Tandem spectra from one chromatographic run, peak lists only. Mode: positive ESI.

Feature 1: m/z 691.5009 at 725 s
small [0-15%] | 120.084	123.043	126.977	175.132	185.065	203.113	207.061	214.874	215.101	225.082	253.107	257.076	266.843	279.992	280.258	286.142	307.135	307.257	335.025	353.183	464.224	494.542	584.111	623.627	628.586	648.121
medium [15-50%] | 485.371
large [50-100%] | 691.499

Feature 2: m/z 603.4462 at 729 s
small [0-15%] | 109.100	110.105	119.085	124.070	162.136	168.110	181.119	187.114	201.130	211.146	229.072	263.115	266.204	275.180	301.163	303.167	321.239	352.244	379.162	389.413	390.261	392.676	399.885	455.118	457.963
medium [15-50%] | 140.069	327.226
large [50-100%] | 603.449

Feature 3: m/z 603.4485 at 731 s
small [0-15%] | 105.072	125.060	125.100	131.091	149.098	162.906	185.017	208.067	219.932	221.152	223.148	244.977	252.937	265.186	284.008	304.310	327.222	343.239	344.252	348.314	351.280	361.222	373.255	377.712	447.752
medium [15-50%] | 159.113	601.449
large [50-100%] | 603.448

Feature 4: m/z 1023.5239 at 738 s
small [0-15%] | 246.033	284.913	300.087	301.221	304.175	355.255	355.296	378.214	417.168	419.119	437.344	453.152	464.139	480.071	517.772	539.336	574.214	608.515	638.286	652.922	717.151	781.133	805.424	811.370	828.136	931.282	989.381
large [50-100%] | 1023.522

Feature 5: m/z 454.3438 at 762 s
small [0-15%] | 98.981	140.109	144.998	145.063	148.121	153.992	165.094	172.125	173.056	185.011	205.078	212.920	217.152	239.975	242.083	273.225	274.139	285.188	289.163	295.970	347.090	366.222	398.304	407.148	413.263
medium [15-50%] | 172.048	178.050
large [50-100%] | 454.345

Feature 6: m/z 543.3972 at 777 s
large [50-100%] | 101.043	129.104	130.922	135.085	143.016	143.123	160.120	173.131	209.132	221.054	286.203	287.027	300.945	307.153	331.157	334.254	337.218	344.289	355.206	387.243	394.963	436.106	436.330	451.123	461.351	492.083	505.248	510.091

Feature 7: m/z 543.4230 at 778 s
small [0-15%] | 116.985	147.119	149.142	157.011	160.973	161.026	167.106	188.104	191.131	213.074	249.157	254.149	314.139	358.959	363.132	372.883	379.084	419.147	427.158	430.302	483.085	489.252	495.665	501.715	510.378	533.109
medium [15-50%] | 528.110
large [50-100%] | 543.422

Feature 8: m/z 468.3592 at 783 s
small [0-15%] | 105.068	116.048	128.137	133.082	140.062	172.113	174.941	186.103	187.009	190.995	203.023	209.080	213.051	236.187	242.024	263.096	273.219	291.225	314.297	335.248	362.947	402.226	407.048	410.198	434.895
medium [15-50%] | 305.285
large [50-100%] | 186.065	468.359

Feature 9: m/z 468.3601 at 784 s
small [0-15%] | 134.022	157.106	158.114	158.965	173.123	177.124	204.123	217.053	230.247	235.220	240.194	285.944	286.970	306.281	308.209	328.075	328.122	340.204	371.797	374.158	436.322	443.288	466.300	466.545
medium [15-50%] | 116.055	186.065	305.286
large [50-100%] | 468.361

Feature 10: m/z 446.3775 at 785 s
small [0-15%] | 95.085	149.096	149.132	151.076	154.057	159.115	166.097	176.120	177.091	177.172	180.038	189.133	190.094	199.112	201.131	202.109	203.104	205.122	216.090	221.154	231.139	236.172	245.156	427.358	428.310	428.367
medium [15-50%] | 163.114
large [50-100%] | 165.092

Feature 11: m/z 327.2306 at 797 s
small [0-15%] | 109.099	115.968	125.095	131.088	134.063	135.117	159.135	161.135	177.166	186.227	187.224	187.872	201.019	202.855	203.138	208.066	210.886	230.864	233.898	240.881	256.271	267.174	281.194	282.111	285.278	298.254	325.210
large [50-100%] | 327.231

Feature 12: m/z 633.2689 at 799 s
small [0-15%] | 96.091	117.099	171.024	171.066	175.095	176.104	181.122	211.880	233.096	233.175	292.097	299.144	317.186	319.143	327.229	331.117	334.121	346.126	350.948	473.975	496.342	509.523	545.873	583.385	633.262
medium [15-50%] | 631.441
large [50-100%] | 333.120	345.118

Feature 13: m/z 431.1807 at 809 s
small [0-15%] | 106.075	110.069	121.101	127.984	140.107	151.076	152.110	164.084	177.089	189.091	190.098	191.084	192.109	201.130	203.109	205.158	221.225	295.302	313.005	333.128	333.193	401.140	402.157	415.149	416.154	417.172
medium [15-50%] | 191.108
large [50-100%] | 431.180

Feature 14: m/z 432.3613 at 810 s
small [0-15%] | 95.094	119.993	121.068	135.079	137.139	152.111	161.104	163.116	163.154	165.088	175.110	189.127	192.135	205.128	206.081	273.218	285.147	343.231	355.791	371.252	415.154
medium [15-50%] | 152.080	164.084	189.090	192.107	217.124
large [50-100%] | 151.076	191.108

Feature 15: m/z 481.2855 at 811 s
small [0-15%] | 104.060	113.133	127.059	159.010	161.082	165.090	169.018	173.097	182.957	199.029	214.250	235.162	251.062	284.108	297.219	307.274	319.225	332.214	351.251	358.218	361.361	372.237	420.968	436.126	472.470	479.256	479.326
large [50-100%] | 481.285

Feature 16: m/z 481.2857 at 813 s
small [0-15%] | 68.888	159.082	162.103	166.993	189.163	200.144	202.239	211.779	220.200	225.127	239.147	284.899	291.113	302.817	309.012	325.137	371.264	383.282	407.131	413.295	419.391	422.155	436.222	441.089	441.302	479.182	479.304
large [50-100%] | 481.283

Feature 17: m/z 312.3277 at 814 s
small [0-15%] | 119.086	122.963	135.124	144.092	148.085	149.071	170.086	172.089	175.145	183.145	191.216	200.867	201.163	205.089	219.181	223.112	224.126	227.001	233.185	235.101	239.206	266.239	274.096	296.017
medium [15-50%] | 116.110	201.135	310.308
large [50-100%] | 312.326

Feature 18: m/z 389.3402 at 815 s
small [0-15%] | 143.082	145.156	149.057	150.090	155.086	158.101	184.884	205.163	211.144	223.112	240.092	243.234	245.148	246.897	253.193	255.879	266.099	271.100	285.184	309.148	347.279	351.190	387.149	387.218	387.274	387.329
medium [15-50%] | 389.339
large [50-100%] | 149.025

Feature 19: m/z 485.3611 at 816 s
small [0-15%] | 114.088	137.061	145.017	164.919	170.957	173.031	184.890	186.990	198.079	200.034	215.153	219.059	231.095	231.128	247.200	265.111	267.138	289.078	320.099	327.294	344.942	356.260	365.298	372.801	375.366	469.132	483.307
large [50-100%] | 485.360

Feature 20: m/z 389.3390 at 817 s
small [0-15%] | 92.911	96.058	104.058	109.101	130.161	151.109	161.099	167.034	177.166	181.058	209.097	230.153	244.088	245.148	255.046	255.240	267.141	301.252	309.260	329.167	343.095	345.337	387.193	387.332	387.369	389.341
medium [15-50%] | 121.027
large [50-100%] | 149.025

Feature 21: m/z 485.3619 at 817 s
small [0-15%] | 121.066	124.081	142.930	148.114	150.000	151.072	192.069	201.087	201.112	202.869	204.097	213.044	214.006	224.156	241.063	250.794	252.993	253.085	267.141	269.189	280.787	289.061	322.036	339.694	422.131	434.662	483.354
large [50-100%] | 485.362

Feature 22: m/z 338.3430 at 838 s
small [0-15%] | 102.094	110.071	110.947	111.079	116.977	151.117	171.003	184.117	188.120	212.152	225.198	261.216	297.143	322.147
medium [15-50%] | 70.991	107.962	109.105	114.126	149.139	168.086	173.131	189.015	210.990	232.887	272.880	284.298	299.189
large [50-100%] | 338.344

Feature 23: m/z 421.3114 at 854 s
small [0-15%] | 130.997	133.023	137.920	140.072	158.029	167.028	181.055	199.006	209.014	217.041	227.085	250.068	293.127	301.145	307.965	314.826	321.129	329.993	331.276	337.098	352.286	357.164	367.234
medium [15-50%] | 153.060	365.250	366.249	419.283
large [50-100%] | 421.312

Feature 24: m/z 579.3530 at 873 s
small [0-15%] | 122.097	133.087	161.031	176.936	180.118	235.000	313.674	327.232	328.219	368.962	377.093	395.133	401.253	411.237	412.245	415.288	423.799	476.441	488.772	547.431	564.202	570.433	577.347
medium [15-50%] | 233.060	255.053	299.196	353.149
large [50-100%] | 579.356

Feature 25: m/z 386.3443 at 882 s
small [0-15%] | 108.091	116.052	133.094	136.085	155.010	161.099	165.796	167.145	184.895	189.018	201.025	207.900	230.156	237.031	248.082	283.924	287.145	322.051	325.097	343.209	343.253	343.286	370.166	370.307	371.306	372.322	383.459
large [50-100%] | 386.343

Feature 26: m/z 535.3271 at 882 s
small [0-15%] | 109.101	129.007	133.969	162.949	170.059	209.083	252.921	255.170	269.143	271.113	278.285	294.303	299.206	318.793	329.236	336.787	357.101	358.134	365.142	387.239	401.309	424.797	471.167	476.350	533.296
medium [15-50%] | 381.796	533.341
large [50-100%] | 535.325

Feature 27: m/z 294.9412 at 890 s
small [0-15%] | 70.921	97.955	102.940	118.960	119.060	120.958	125.959	130.958	133.974	135.969	158.949	160.978	161.067	175.111	200.116	211.948	216.929	231.958	238.017	247.169	265.128	293.134
medium [15-50%] | 116.973	119.957	229.958	247.963
large [50-100%] | 115.964	117.960

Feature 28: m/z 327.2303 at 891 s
small [0-15%] | 115.043	116.973	133.973	152.079	170.993	173.135	174.990	176.984	178.014	186.221	195.864	196.873	199.124	203.867	204.864	220.871	230.872	233.871	233.905	235.893	245.879	251.909	258.879	261.897	325.217
medium [15-50%] | 192.875	215.890
large [50-100%] | 327.230

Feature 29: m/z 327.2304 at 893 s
small [0-15%] | 92.049	103.054	115.962	117.962	133.089	136.173	165.138	181.810	191.013	197.878	202.866	204.868	209.828	210.881	215.890	216.887	218.898	220.870	230.893	232.860	235.899	243.892	263.895
medium [15-50%] | 233.898	245.878	261.898	325.211
large [50-100%] | 327.229

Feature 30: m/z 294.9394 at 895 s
small [0-15%] | 87.894	98.959	116.973	118.961	129.993	133.973	135.968	140.003	145.967	154.975	155.086	172.086	203.981	210.147	220.071	230.962	233.938	261.059	281.111	293.132
medium [15-50%] | 119.954	211.947	213.942	229.956	231.956	249.960
large [50-100%] | 115.965	117.960

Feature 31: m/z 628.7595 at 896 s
small [0-15%] | 158.965	176.971	186.130	194.108	206.950	215.156	231.153	256.996	261.056	281.167	350.725	371.245	409.264	445.265	453.130	466.295	569.270
medium [15-50%] | 313.195	331.208	360.935	363.163	380.242	389.245	467.317	505.331	531.416	623.647
large [50-100%] | 628.761

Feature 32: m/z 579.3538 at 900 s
small [0-15%] | 169.049	199.082	227.085	239.098	257.139	287.108	295.135	299.189	313.198	315.185	333.338	373.235	397.246	405.261	408.143	413.271	414.160	415.278	442.409	517.428	534.196	534.339	576.406	576.440	576.519	577.657
medium [15-50%] | 577.417
large [50-100%] | 579.352

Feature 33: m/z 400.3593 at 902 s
small [0-15%] | 95.054	96.088	130.070	136.061	155.025	159.120	164.001	177.000	199.158	200.980	208.132	213.043	220.983	273.925	279.091	281.127	284.255	297.185	301.145	309.225	318.916	323.983	335.173	337.400	355.256	357.176	398.349
large [50-100%] | 400.360

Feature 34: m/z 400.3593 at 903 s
small [0-15%] | 126.974	136.988	156.988	160.031	171.008	190.121	190.980	191.106	204.072	209.083	215.179	231.921	232.133	267.138	275.203	284.263	287.135	298.965	313.934	331.132	357.258	392.171	398.399
medium [15-50%] | 133.064	172.135	309.174	398.341
large [50-100%] | 400.358

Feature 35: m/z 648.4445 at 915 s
small [0-15%] | 117.086	175.137	233.169	247.075	322.150	467.312	502.373	534.007	535.846	602.390	622.430	644.093	646.158	646.476
medium [15-50%] | 215.144	342.711	391.325	409.789	435.970	439.803	447.298	505.327	516.352	554.672	563.377	621.513	643.180
large [50-100%] | 648.448

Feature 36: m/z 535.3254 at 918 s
small [0-15%] | 112.009	121.101	146.933	162.011	179.990	187.077	205.004	226.043	226.902	232.966	236.052	245.814	264.953	319.814	327.107	343.835	364.800	381.811	405.172	424.798	426.807	477.304	491.354	531.878	532.307	532.479
medium [15-50%] | 533.346
large [50-100%] | 535.327

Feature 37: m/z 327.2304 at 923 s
small [0-15%] | 115.962	116.972	117.957	158.994	168.994	201.882	202.870	203.138	203.915	204.868	217.884	220.870	220.982	222.861	230.868	238.879	243.881	245.875	251.911	253.914	254.253	263.886
medium [15-50%] | 215.889	233.904	235.894	261.892	325.213
large [50-100%] | 327.230

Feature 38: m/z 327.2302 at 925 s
small [0-15%] | 116.974	170.969	174.991	180.945	192.875	194.866	205.898	210.883	215.885	216.886	217.887	218.885	221.870	228.893	230.872	251.911	256.886	260.291	325.251
medium [15-50%] | 202.864	220.869	233.902	238.883	243.886	245.887	261.895	325.213
large [50-100%] | 327.231

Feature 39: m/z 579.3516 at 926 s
small [0-15%] | 140.038	140.057	189.034	228.023	240.021	243.994	269.081	269.188	297.036	315.139	326.262	328.231	329.220	335.169	339.983	341.267	361.183	370.165	397.756	411.103	425.146	493.224	493.259	513.375	551.427	576.887
medium [15-50%] | 327.232
large [50-100%] | 579.352

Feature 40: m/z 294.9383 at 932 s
small [0-15%] | 98.957	116.970	118.960	127.973	133.974	158.061	158.967	162.052	170.097	181.995	185.966	187.967	188.926	205.234	207.124	211.946	213.943	222.862	231.955	254.176	256.256	267.167	270.001	278.195
medium [15-50%] | 119.954	229.955
large [50-100%] | 115.963	117.960

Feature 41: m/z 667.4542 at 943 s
small [0-15%] | 243.113	247.828	251.121	273.184	279.001	311.104	315.156	322.196	331.218	342.711	365.141	371.238	380.248	389.253	409.266	409.769	429.776	433.220	438.790	447.285	459.319	467.783	496.328	505.321	554.370	640.510	652.904
large [50-100%] | 667.456

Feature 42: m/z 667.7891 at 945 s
small [0-15%] | 117.091	186.119	215.161	232.108	232.141	313.213	351.208	351.234	351.729	371.244	400.269	408.776	409.258	409.774	410.772	429.279	438.299	443.244	447.291	449.314	467.811	496.216	496.349	505.340	563.353	621.423	632.736
large [50-100%] | 667.791

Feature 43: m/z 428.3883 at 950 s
small [0-15%] | 105.071	130.999	142.999	151.075	167.038	173.020	185.008	194.997	199.003	221.088	238.093	245.085	269.204	273.204	277.147	288.243	313.204	329.119	348.790	379.972	383.304	385.217	387.210	410.925	413.355	426.283	426.338
large [50-100%] | 428.389

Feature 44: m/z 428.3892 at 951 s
small [0-15%] | 116.959	117.956	131.972	133.022	139.975	140.144	170.997	171.023	176.983	177.009	179.992	186.989	203.020	209.016	213.015	213.044	229.923	253.081	259.067	263.130	281.113	315.186	337.176	343.222	345.923	392.229	409.331
large [50-100%] | 428.388

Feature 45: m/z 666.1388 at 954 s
large [50-100%] | 117.088	157.105	186.134	196.000	216.145	226.952	253.100	323.202	351.233	365.118	371.239	372.282	409.261	430.299	438.285	438.798	439.277	466.331	497.345	505.327	516.332	554.477	563.380	612.421	622.011	623.413	662.517	664.436

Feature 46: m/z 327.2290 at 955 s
small [0-15%] | 100.956	117.959	158.961	176.978	186.221	188.086	192.872	194.104	204.867	217.885	220.870	230.862	238.880	240.877	243.886	251.914	256.887	261.896	281.916	311.061
medium [15-50%] | 115.966	210.882	215.891	233.899	235.895	263.886	325.212
large [50-100%] | 327.229

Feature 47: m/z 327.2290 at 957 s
small [0-15%] | 100.958	107.086	115.965	176.988	185.018	194.864	204.869	204.892	210.883	212.877	217.884	222.871	228.894	230.867	232.858	234.895	235.897	236.896	243.886	245.881	251.916	263.895
medium [15-50%] | 215.890	220.870	233.896	238.879	325.214
large [50-100%] | 327.229

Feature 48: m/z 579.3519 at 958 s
small [0-15%] | 105.071	114.081	193.089	196.039	227.036	227.087	243.103	249.109	261.144	311.195	314.933	327.225	330.161	344.228	345.221	373.218	419.051	483.825	502.211	536.493	576.432	576.561	576.876	577.210	577.463	577.544
medium [15-50%] | 374.236
large [50-100%] | 579.349

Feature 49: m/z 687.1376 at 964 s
small [0-15%] | 156.090	168.008	201.086	215.151	244.158	315.196	322.709	331.217	345.032	363.145	380.247	381.139	382.063	384.067	388.051	389.247	408.265	409.781	438.303	440.782	451.348	554.370	685.288
medium [15-50%] | 342.215	406.805	438.798	466.300
large [50-100%] | 687.135

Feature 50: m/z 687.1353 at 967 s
small [0-15%] | 117.093	142.958	158.962	245.115	249.040	293.078	302.196	313.168	354.987	368.948	371.233	373.087	380.267	380.747	388.995	409.270	409.761	447.305	451.057	467.312	496.818	525.331	613.444	619.412	652.466	673.888	682.159
large [50-100%] | 687.135

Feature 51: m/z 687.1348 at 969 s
small [0-15%] | 116.060	157.102	165.102	215.120	216.926	228.818	275.928	284.819	355.317	371.238	380.740	389.250	397.719	400.264	418.872	447.297	515.876	563.854	574.381	583.896	621.466	662.747	667.772	680.457	682.367	684.443
medium [15-50%] | 438.281
large [50-100%] | 687.134

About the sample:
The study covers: Homo sapiens, Rattus norvegicus
Acquired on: maXis
Preparation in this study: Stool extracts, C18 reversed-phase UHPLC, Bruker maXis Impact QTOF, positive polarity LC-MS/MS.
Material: stool
Method: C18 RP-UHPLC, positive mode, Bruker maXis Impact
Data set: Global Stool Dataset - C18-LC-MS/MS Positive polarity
